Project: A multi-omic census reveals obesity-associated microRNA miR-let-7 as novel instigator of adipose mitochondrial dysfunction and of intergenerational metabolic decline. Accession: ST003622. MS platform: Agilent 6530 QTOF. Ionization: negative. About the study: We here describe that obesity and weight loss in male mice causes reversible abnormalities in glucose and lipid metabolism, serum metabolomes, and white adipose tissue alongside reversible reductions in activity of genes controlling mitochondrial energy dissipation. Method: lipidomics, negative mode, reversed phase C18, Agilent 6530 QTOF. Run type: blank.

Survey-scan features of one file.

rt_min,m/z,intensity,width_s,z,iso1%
4.86,455.106,1.1e3,2,-,-
4.87,489.280,1.7e3,25,1,33
4.87,154.999,1.4e3,9,-,-
4.87,403.119,1.0e3,27,-,-
4.88,325.183,9.6e2,10,-,-
4.89,277.184,1.5e3,18,-,-
4.89,195.991,1.5e3,15,-,-
4.89,397.222,1.2e3,3,-,-
4.89,464.014,1.2e3,72,-,-
4.90,619.016,1.2e3,13,-,-
4.90,202.030,1.1e3,10,-,-
4.91,240.976,1.0e3,3,-,-
4.92,283.039,1.5e3,6,-,-
4.92,340.123,1.2e3,12,-,-
4.93,226.980,1.2e3,17,-,-
4.93,430.155,1.1e3,67,-,-
4.94,526.987,1.1e3,19,-,-
4.94,157.086,9.6e2,2,-,-
4.97,283.034,1.4e3,3,-,-
4.97,179.057,1.3e3,13,-,-
4.97,455.105,1.2e3,15,-,-
4.97,255.013,1.1e3,2,-,-
4.97,441.251,1.0e3,11,-,-
4.98,397.228,1.4e3,4,-,-
4.98,155.004,1.3e3,3,-,-
4.98,537.018,1.3e3,6,-,-
4.98,216.933,1.2e3,13,-,-
4.98,382.006,1.0e3,5,-,-
4.99,118.970,9.9e2,35,-,-
4.99,297.242,9.1e2,13,-,-
5.00,160.974,1.5e3,78,-,-
5.00,440.999,1.5e3,20,-,-
5.00,234.975,1.2e3,16,-,-
5.01,146.968,1.3e3,8,-,-
5.02,283.037,1.3e3,6,-,-
5.02,397.224,1.2e3,4,-,-
5.02,423.137,1.3e3,6,-,-
5.02,321.001,1.1e3,27,-,-
5.02,375.178,1.0e3,21,-,-
5.03,171.098,1.6e3,62,-,-
5.03,203.027,9.6e2,4,-,-
5.04,197.048,1.7e3,17,-,-
5.04,362.981,1.4e3,95,-,-
5.04,202.032,1.1e3,3,-,-
5.04,475.210,1.0e3,11,-,-
5.05,448.996,1.1e3,8,-,-
5.05,171.134,9.4e2,8,-,-
5.05,546.016,9.3e2,48,-,-
5.06,305.213,1.5e3,9,-,-
5.07,226.982,9.7e2,4,-,-
5.07,291.199,1.4e3,7,-,-
5.08,401.134,1.1e3,24,-,-
5.08,377.084,9.4e2,5,-,-
5.10,269.241,1.5e3,17,-,-
5.11,439.377,1.3e3,21,1,35
5.11,269.089,1.1e3,16,-,-
5.11,613.002,9.2e2,30,-,-
5.11,280.983,9.2e2,6,-,-
5.11,522.994,9.1e2,5,-,-
5.12,423.143,1.3e3,3,-,-
5.13,417.034,1.2e3,38,-,-
5.14,219.007,1.0e3,5,-,-
5.14,365.031,9.3e2,18,-,-
5.15,455.099,1.0e3,5,-,-
5.15,202.032,9.5e2,5,-,-
5.15,695.003,9.5e2,45,-,-
5.16,180.972,1.2e3,9,-,-
5.16,321.005,1.1e3,6,-,-
5.16,441.248,1.0e3,8,-,-
5.16,171.136,9.7e2,5,-,-
5.16,504.999,1.1e3,41,-,-
5.18,146.971,1.4e3,22,-,-
5.18,216.936,1.0e3,5,-,-
5.18,297.241,9.1e2,7,-,-
5.20,785.005,1.2e3,32,1,38
5.20,523.005,9.6e2,9,-,-
5.21,449.001,1.1e3,12,-,-
5.21,382.013,1.1e3,11,-,-
5.21,319.227,9.6e2,15,-,-
5.22,301.004,9.4e2,19,-,-
5.23,219.004,1.2e3,37,-,-
5.24,158.938,1.6e3,10,-,-
5.24,285.181,1.2e3,36,-,-
5.24,444.981,1.2e3,47,-,-
5.25,195.082,1.4e3,8,-,-
5.25,397.224,1.3e3,12,-,-
5.26,240.977,1.0e3,24,-,-
5.26,241.217,1.0e3,13,-,-
5.26,98.940,9.6e2,22,-,-
5.26,277.183,1.4e3,32,-,-
5.27,983.011,1.2e3,17,-,-
5.29,1036.999,9.3e2,25,-,-
5.29,499.035,9.1e2,6,-,-
5.30,155.027,9.2e2,11,-,-
5.30,431.174,9.2e2,7,-,-
5.31,154.999,1.6e3,12,-,-
5.31,300.007,1.3e3,18,-,-
5.31,226.979,1.2e3,13,-,-
5.31,397.227,1.2e3,4,-,-
5.31,280.978,1.0e3,4,-,-
5.31,744.989,1.1e3,23,-,-
5.31,157.083,9.9e2,16,-,-
5.33,202.034,1.2e3,3,-,-
5.33,180.972,1.1e3,3,-,-
5.33,321.001,1.1e3,5,-,-
5.34,335.033,1.5e3,73,-,-
5.34,311.167,1.0e3,15,-,-
5.35,223.140,1.6e3,8,-,-
5.35,269.244,1.5e3,31,-,-
5.35,171.099,1.5e3,9,-,-
5.35,195.992,1.0e3,21,-,-
5.35,666.491,9.4e2,15,-,-
5.36,146.968,1.2e3,10,-,-
5.36,284.268,1.1e3,11,-,-
5.36,238.996,9.5e2,9,-,-
5.36,613.008,9.5e2,9,-,-
5.36,363.251,9.2e2,17,-,-
5.38,397.223,1.4e3,2,-,-
5.38,180.976,1.1e3,7,-,-
5.38,240.975,9.0e2,4,-,-
5.39,253.031,1.2e3,28,-,-
5.39,511.347,9.1e2,52,-,-
5.40,797.036,1.1e3,55,-,-
5.40,223.136,1.6e3,5,-,-
5.40,297.242,1.1e3,14,-,-
5.40,369.298,9.6e2,4,-,-
5.40,202.033,9.5e2,3,-,-
5.41,983.008,1.3e3,14,-,-
5.41,129.054,9.2e2,41,-,-
5.42,362.984,9.9e2,3,-,-
5.43,255.010,1.5e3,29,-,-
5.43,285.184,1.1e3,4,-,-
5.44,465.307,1.2e3,18,1,47
5.44,160.977,1.1e3,4,-,-
5.45,297.082,9.7e2,19,-,-
5.45,440.994,1.3e3,4,-,-
5.46,171.099,1.6e3,19,-,-
5.46,441.250,1.0e3,10,-,-
5.46,157.084,9.5e2,8,-,-
5.47,283.034,1.7e3,25,-,-
5.47,499.034,9.6e2,4,-,-
5.47,98.942,9.4e2,5,-,-
5.49,146.972,1.2e3,9,-,-
5.49,403.117,1.0e3,5,-,-
5.50,217.161,1.1e3,7,-,-
5.50,401.131,1.1e3,5,-,-
5.50,179.055,1.3e3,24,-,-
5.50,195.993,1.1e3,2,-,-
5.52,283.037,1.4e3,2,-,-
5.52,321.003,1.1e3,26,-,-
5.52,567.009,9.5e2,26,-,-
5.53,255.012,1.2e3,9,-,-
5.53,335.037,1.1e3,3,-,-
5.54,478.988,1.0e3,31,-,-
5.54,160.058,9.1e2,19,-,-
5.55,223.141,1.5e3,11,-,-
5.55,441.000,1.4e3,26,-,-
5.55,202.035,9.5e2,4,-,-
5.58,146.969,1.2e3,6,-,-
5.58,504.997,1.0e3,14,-,-
5.58,526.988,9.8e2,9,-,-
5.59,453.393,1.7e3,23,-,-
5.59,430.156,1.3e3,42,-,-
5.60,160.973,1.5e3,5,-,-
5.60,253.029,1.3e3,9,-,-
5.60,221.001,1.1e3,5,-,-
5.60,382.011,1.3e3,19,-,-
5.61,489.280,1.7e3,37,-,-
5.62,340.123,1.2e3,27,-,-
5.62,397.224,1.1e3,24,-,-
5.62,195.991,1.1e3,2,-,-
5.62,523.002,9.1e2,7,-,-
5.63,575.429,9.7e2,5,-,-
5.64,195.085,1.4e3,4,-,-
5.64,219.003,1.3e3,19,-,-
5.65,421.158,1.6e3,3,-,-
5.65,280.979,1.2e3,23,-,-
5.65,382.010,9.9e2,12,-,-
5.65,118.968,9.9e2,7,-,-
5.66,441.250,9.9e2,20,-,-
5.67,438.967,9.3e2,49,-,-
5.68,283.034,1.5e3,10,-,-
5.68,155.000,1.3e3,3,-,-
5.68,203.026,1.3e3,20,-,-
5.68,297.243,9.7e2,7,-,-
5.68,181.068,9.5e2,3,-,-
5.68,240.977,9.2e2,7,-,-
5.69,751.006,1.2e3,37,-,-
5.70,983.000,1.1e3,10,-,-
5.71,423.136,1.3e3,13,-,-
5.71,226.979,1.0e3,21,-,-
5.72,158.938,1.7e3,20,-,-
5.72,217.161,1.0e3,11,-,-
5.72,613.007,9.5e2,17,-,-
5.73,146.967,1.2e3,10,-,-
5.74,221.002,1.3e3,10,-,-
5.74,277.183,1.3e3,7,-,-
5.74,577.447,9.2e2,13,-,-
5.74,531.004,1.0e3,21,-,-
5.74,311.170,1.0e3,13,-,-
